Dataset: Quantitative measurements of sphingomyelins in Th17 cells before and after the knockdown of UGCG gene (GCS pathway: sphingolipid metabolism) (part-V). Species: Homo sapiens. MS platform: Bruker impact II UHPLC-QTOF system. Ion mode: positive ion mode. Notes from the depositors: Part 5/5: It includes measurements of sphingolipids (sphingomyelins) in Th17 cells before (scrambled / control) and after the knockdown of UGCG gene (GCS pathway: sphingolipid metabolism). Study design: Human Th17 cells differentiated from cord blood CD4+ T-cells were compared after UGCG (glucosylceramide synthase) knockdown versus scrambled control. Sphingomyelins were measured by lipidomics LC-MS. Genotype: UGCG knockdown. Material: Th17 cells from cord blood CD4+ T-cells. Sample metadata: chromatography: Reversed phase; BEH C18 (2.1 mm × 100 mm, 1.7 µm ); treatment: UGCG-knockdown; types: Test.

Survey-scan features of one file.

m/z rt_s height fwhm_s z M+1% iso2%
282.046 177 1.0e3 5 - - -
284.044 177 9.2e2 3 - - -
315.172 177 8.2e2 4 - - -
309.201 177 3.7e3 6 1 21 -
952.572 177 3.4e3 5 1 59 14
507.317 177 2.2e3 5 2 71 -
512.377 177 8.4e2 10 - - -
526.392 178 3.8e3 7 1 33 -
325.176 178 3.2e3 5 - - -
245.173 178 3.0e3 5 1 21 -
471.322 178 8.2e2 6 - - -
227.163 178 7.5e2 7 - - -
482.367 179 4.7e3 7 1 34 -
349.142 179 1.2e3 5 - - -
485.303 179 1.2e3 6 - - -
509.277 179 1.1e3 4 1 41 -
271.145 179 8.1e2 5 - - -
624.439 179 7.6e2 10 2 65 -
487.295 179 5.2e3 4 1 30 -
563.206 179 5.0e3 4 1 34 18
864.521 179 3.9e3 4 1 55 21
590.243 179 3.7e3 4 1 33 43
908.546 179 3.5e3 5 1 59 20
566.242 179 1.9e3 3 1 34 33
695.189 179 1.9e3 4 1 30 -
669.190 179 1.6e3 4 - - -
693.191 179 1.6e3 4 1 52 -
607.269 179 1.6e3 4 1 35 38
545.347 179 1.4e3 3 - - -
671.190 179 1.4e3 3 1 43 -
454.371 179 1.1e3 10 - - -
602.428 179 9.2e2 10 2 55 -
281.245 179 8.4e2 17 - - -
525.251 179 8.1e2 3 - - -
529.378 179 7.8e2 8 2 68 -
520.336 180 2.0e3 7 1 40 -
354.239 180 1.1e3 6 - - -
485.353 180 1.0e3 7 - - -
410.345 180 8.6e2 9 - - -
326.179 180 8.3e2 7 - - -
824.569 180 7.8e2 8 1 66 -
689.453 180 7.7e2 6 2 60 -
645.191 180 7.5e2 4 - - -
438.340 180 4.7e3 7 1 28 -
468.990 180 3.5e3 3 1 25 56
820.496 180 3.4e3 5 1 61 18
580.414 180 1.1e3 10 2 49 -
510.016 180 1.1e3 3 - - -
507.367 180 8.9e2 8 - - -
370.258 180 8.8e2 18 - - -
764.511 180 8.4e2 4 - - -
215.081 180 8.3e2 5 - - -
558.902 180 8.1e2 11 - - -
623.412 180 7.8e2 11 2 59 -
394.314 181 3.1e3 7 1 22 -
776.470 181 2.7e3 5 1 48 24
214.214 181 2.6e3 6 - - -
578.434 181 2.4e3 5 - - -
386.230 181 2.1e3 16 - - -
525.471 181 1.8e3 5 1 33 -
514.375 181 1.7e3 12 - - -
350.289 181 1.0e3 9 - - -
720.485 181 8.2e2 6 - - -
530.287 181 7.4e2 5 - - -
414.319 181 3.0e3 6 1 34 -
227.199 181 1.9e3 9 - - -
463.340 181 1.5e3 5 2 49 -
536.387 181 1.5e3 10 2 56 -
864.620 181 1.0e3 7 1 47 -
349.293 181 8.2e2 8 - - -
441.325 182 2.0e3 6 2 48 -
377.288 182 1.9e3 8 - - -
492.863 182 1.3e3 8 - - -
485.856 182 8.3e2 7 - - -
815.373 182 8.0e2 5 1 64 -
256.262 182 2.9e3 5 - - -
820.596 182 2.1e3 6 1 43 -
732.443 182 1.9e3 5 1 68 -
333.263 182 1.8e3 8 - - -
692.491 182 1.7e3 8 1 44 -
578.936 182 1.4e3 5 - - -
397.295 182 1.3e3 9 - - -
419.314 182 1.2e3 7 2 47 -
514.876 182 1.1e3 14 2 34 -
558.402 182 1.1e3 9 - - -
358.240 182 1.1e3 7 - - -
780.543 182 9.8e2 7 - - -
360.337 182 9.8e2 8 - - -
676.460 182 9.7e2 6 - - -
305.267 183 2.4e3 8 1 23 -
378.292 183 1.8e3 5 2 45 -
355.243 183 1.7e3 8 - - -
349.249 183 1.6e3 4 1 36 -
388.321 183 1.4e3 4 1 30 -
736.517 183 1.3e3 7 1 58 -
289.235 183 1.0e3 8 - - -
373.215 183 8.1e2 6 - - -
579.387 183 7.4e2 5 2 67 -
776.570 183 3.3e3 6 1 42 16
356.200 183 2.1e3 4 1 38 -
